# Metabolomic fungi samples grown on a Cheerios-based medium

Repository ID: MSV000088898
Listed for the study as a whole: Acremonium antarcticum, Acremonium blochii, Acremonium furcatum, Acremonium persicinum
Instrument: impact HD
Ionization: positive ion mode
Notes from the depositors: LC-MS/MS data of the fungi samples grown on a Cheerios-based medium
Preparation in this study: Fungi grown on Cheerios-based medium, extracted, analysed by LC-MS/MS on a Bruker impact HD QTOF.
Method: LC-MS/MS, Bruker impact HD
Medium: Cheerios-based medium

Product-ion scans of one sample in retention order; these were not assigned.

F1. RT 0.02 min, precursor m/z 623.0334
up to 10%:
125.990, 289.939, 290.932, 331.952, 351.959, 394.972, 457.981, 478.982, 559.021
10 to 30%:
393.973, 413.978, 415.970, 455.987, 475.994, 541.008
over 30%:
477.987, 540.007, 558.017, 623.032

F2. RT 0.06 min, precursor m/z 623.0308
up to 10%:
290.926, 329.959, 331.954, 349.961, 351.958, 353.957, 373.964, 457.986, 541.014, 559.017
10 to 30%:
393.969, 413.972, 415.972, 455.989, 475.994, 558.018
over 30%:
477.990, 540.005, 623.034

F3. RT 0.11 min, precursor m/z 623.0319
up to 10%:
268.988, 274.932, 288.935, 289.945, 318.284, 329.959, 331.954, 353.957, 394.973, 395.964, 415.973, 416.958, 457.986, 478.985, 494.007
10 to 30%:
351.960, 393.972, 413.981, 455.990, 475.993, 477.988, 541.012
over 30%:
540.006, 558.016, 623.031

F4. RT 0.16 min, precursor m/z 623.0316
up to 10%:
125.992, 289.944, 290.926, 331.952, 333.949, 391.977, 541.010, 559.022
10 to 30%:
393.974, 413.981, 415.974, 455.988, 475.998, 558.015
over 30%:
477.990, 540.005, 623.033

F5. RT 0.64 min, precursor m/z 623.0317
up to 10%:
125.990, 289.943, 290.928, 291.944, 292.923, 309.954, 329.958, 331.951, 351.961, 371.968, 373.972, 395.959, 411.985, 457.986, 478.978
10 to 30%:
393.973, 413.976, 415.972, 455.986, 475.995, 541.013, 558.017
over 30%:
477.990, 540.007, 623.030

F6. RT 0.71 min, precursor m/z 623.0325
up to 10%:
269.938, 287.948, 289.944, 291.941, 331.951, 351.964, 415.974, 478.982, 541.010, 559.018
10 to 30%:
393.969, 413.980, 455.986, 475.993, 477.989, 558.015
over 30%:
540.006, 623.033

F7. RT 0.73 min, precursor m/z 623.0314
up to 10%:
267.942, 289.946, 329.959, 331.956, 351.961, 352.954, 371.969, 415.969, 541.008
10 to 30%:
393.971, 413.973, 455.989, 475.995, 558.015
over 30%:
477.991, 540.005, 623.031

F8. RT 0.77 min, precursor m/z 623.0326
up to 10%:
289.941, 329.954, 331.954, 351.956, 353.960, 393.969, 395.972, 413.977, 478.987, 541.011
10 to 30%:
415.976, 455.985, 475.993, 477.989, 558.017
over 30%:
540.006, 623.031

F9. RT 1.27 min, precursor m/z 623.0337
up to 10%:
269.933, 289.943, 290.921, 292.924, 331.953, 351.963, 353.955, 354.938, 455.991, 457.980, 478.989
10 to 30%:
393.971, 413.976, 415.973, 475.994, 541.008, 558.019
over 30%:
477.991, 540.005, 623.032

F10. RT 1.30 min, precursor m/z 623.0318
up to 10%:
267.941, 269.936, 287.947, 289.944, 329.958, 333.952, 349.959, 351.962, 353.955, 373.964, 395.965, 415.976, 457.979, 541.009
10 to 30%:
331.954, 393.969, 413.977, 455.990, 475.992, 477.988, 558.015
over 30%:
540.006, 623.032

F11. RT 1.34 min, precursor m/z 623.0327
up to 10%:
274.930, 287.946, 289.944, 291.945, 331.954, 333.945, 349.969, 351.959, 457.985, 602.025
10 to 30%:
393.970, 413.978, 415.972, 455.986, 475.997, 477.990, 541.011, 558.017
over 30%:
540.006, 623.033

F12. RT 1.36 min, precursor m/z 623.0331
up to 10%:
274.930, 289.946, 290.930, 292.922, 331.955, 351.962, 353.956, 373.963, 415.971, 457.983, 478.984, 559.017
10 to 30%:
393.972, 413.978, 455.985, 475.993, 541.009, 558.017
over 30%:
477.990, 540.006, 623.032

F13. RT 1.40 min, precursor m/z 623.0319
up to 10%:
125.992, 287.945, 290.928, 331.954, 333.948, 349.964, 351.958, 353.959, 354.932, 373.968, 415.976, 416.959, 457.984, 494.008, 559.023
10 to 30%:
393.971, 413.978, 455.987, 475.995, 477.989, 541.011, 558.015
over 30%:
540.007, 623.034

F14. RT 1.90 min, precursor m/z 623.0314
up to 10%:
125.992, 269.938, 287.947, 289.942, 331.960, 349.965, 351.964, 395.967, 414.965, 415.974, 457.981, 478.973, 542.015, 559.021
10 to 30%:
393.969, 413.979, 455.989, 475.994, 541.008, 558.020
over 30%:
477.990, 540.005, 623.033

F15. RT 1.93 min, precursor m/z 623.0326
up to 10%:
269.938, 287.951, 289.940, 291.937, 331.956, 351.958, 352.944, 395.965, 457.983, 476.995, 559.018
10 to 30%:
393.969, 413.979, 415.973, 455.985, 475.993, 541.012, 558.018
over 30%:
477.990, 540.006, 623.030

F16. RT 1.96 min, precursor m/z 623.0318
up to 10%:
125.991, 247.932, 269.935, 289.946, 290.923, 291.938, 311.948, 351.961, 353.954, 395.977, 415.976, 457.977, 478.985
10 to 30%:
331.957, 393.974, 413.978, 455.988, 475.994, 541.007
over 30%:
477.989, 540.006, 558.017, 623.032

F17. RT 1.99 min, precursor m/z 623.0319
up to 10%:
269.939, 287.952, 289.939, 290.932, 331.953, 351.964, 353.954, 391.975, 395.967, 457.986
10 to 30%:
393.972, 413.974, 415.973, 455.985, 475.988, 541.008
over 30%:
477.988, 540.007, 558.015, 623.032

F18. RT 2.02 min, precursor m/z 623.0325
up to 10%:
269.940, 289.942, 329.955, 331.955, 349.969, 351.962, 354.939, 414.972, 416.966, 457.985, 478.991, 559.017
10 to 30%:
393.971, 413.975, 415.971, 455.987, 475.993, 541.008, 558.020
over 30%:
477.990, 540.007, 623.032

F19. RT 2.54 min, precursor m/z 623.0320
up to 10%:
290.927, 292.922, 329.959, 351.960, 373.962, 415.975, 457.989, 541.012, 559.020
10 to 30%:
331.955, 393.971, 413.976, 455.990, 475.991, 477.987, 558.018
over 30%:
540.005, 623.032

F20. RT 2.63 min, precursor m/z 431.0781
up to 10%:
230.077, 241.004, 244.095, 245.105, 253.097, 255.006, 257.107, 258.011, 260.006, 260.090, 261.099, 267.010, 269.008, 273.124, 277.094, 284.113, 286.104, 296.112, 364.036, 365.044, 366.037, 367.046, 377.047, 386.057, 398.057, 413.071, 415.060
10 to 30%:
232.097, 283.109, 295.109, 384.061, 396.062
over 30%:
383.056, 385.055, 395.056, 397.055

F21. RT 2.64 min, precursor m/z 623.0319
up to 10%:
245.937, 289.944, 311.948, 331.956, 333.951, 351.961, 352.946, 373.968, 391.974, 413.978, 457.982, 478.979, 559.023
10 to 30%:
393.969, 415.970, 455.988, 475.997, 541.012, 558.013
over 30%:
477.989, 540.006, 623.034

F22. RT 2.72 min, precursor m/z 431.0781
up to 10%:
198.083, 206.035, 214.088, 226.105, 232.096, 236.075, 237.108, 244.099, 245.103, 256.017, 257.108, 265.097, 266.103, 268.099, 284.112, 286.029, 298.059, 349.051, 351.049, 365.046, 377.043, 387.061, 398.059, 415.065
10 to 30%:
243.088, 258.011, 267.008, 283.112, 295.107, 367.039, 384.059, 396.061
over 30%:
383.057, 385.051, 395.056, 397.056

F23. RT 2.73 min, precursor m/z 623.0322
up to 10%:
209.081, 269.938, 289.946, 290.930, 331.952, 351.958, 352.949, 373.959, 413.979, 541.009, 559.025
10 to 30%:
393.969, 415.970, 455.991, 475.990
over 30%:
477.990, 540.006, 558.019, 623.031

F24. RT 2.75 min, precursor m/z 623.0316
up to 10%:
125.991, 289.948, 290.923, 309.131, 329.961, 331.951, 351.961, 371.964, 373.967, 415.976, 455.985, 457.988, 541.004, 559.019
10 to 30%:
393.969, 413.975, 475.995, 558.015
over 30%:
477.988, 540.006, 623.032

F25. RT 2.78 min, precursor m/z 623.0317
up to 10%:
125.993, 209.079, 289.940, 291.941, 331.954, 333.947, 337.114, 351.956, 353.955, 413.977, 416.961, 457.993
10 to 30%:
393.974, 415.972, 455.988, 475.993, 477.990, 541.005, 558.020
over 30%:
540.006, 623.032

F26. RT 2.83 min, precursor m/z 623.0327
up to 10%:
156.012, 287.950, 289.946, 309.136, 329.963, 331.953, 333.951, 337.106, 351.961, 352.943, 373.964, 391.977, 393.972, 395.962, 457.984, 478.989, 541.010, 559.018
10 to 30%:
413.971, 415.974, 455.990, 475.994, 477.991, 558.017
over 30%:
540.005, 623.032

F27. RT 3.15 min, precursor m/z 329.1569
up to 10%:
81.071, 86.938, 111.079, 115.056, 118.062, 119.074, 120.059, 121.099, 123.080, 130.065, 132.057, 133.074, 137.059, 140.077, 148.063, 152.020, 155.064, 169.082, 181.089, 197.078, 202.107, 208.036, 232.999, 234.001, 245.002, 255.108, 263.000, 273.984, 279.994
10 to 30%:
97.065, 123.040, 166.067, 329.159
over 30%:
165.066, 261.991, 278.993

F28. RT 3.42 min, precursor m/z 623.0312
up to 10%:
125.991, 137.059, 247.932, 289.944, 290.924, 323.145, 325.163, 349.967, 351.965, 352.951, 369.185, 373.960, 457.987, 602.024
10 to 30%:
331.956, 393.970, 413.976, 415.974, 455.991, 475.997, 541.004
over 30%:
477.992, 540.007, 558.016, 623.030

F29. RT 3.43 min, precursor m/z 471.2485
up to 10%:
91.053, 99.044, 105.070, 106.028, 119.085, 123.082, 125.073, 136.063, 139.075, 149.058, 159.080, 163.075, 169.083, 173.057, 177.057, 191.070, 209.078, 210.080, 223.092, 225.112, 235.072, 239.087, 251.126, 253.136, 267.123, 309.128, 335.195, 384.273, 410.234, 428.263, 469.234
10 to 30%:
124.058, 383.270, 427.260
over 30%:
123.055, 471.249

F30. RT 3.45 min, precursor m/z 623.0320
up to 10%:
123.041, 209.078, 245.939, 289.942, 323.147, 323.191, 332.938, 341.157, 395.971, 478.982, 541.021
10 to 30%:
331.953, 351.961, 393.970, 413.978, 415.972, 455.983, 475.993, 477.988, 558.012
over 30%:
540.005, 623.032
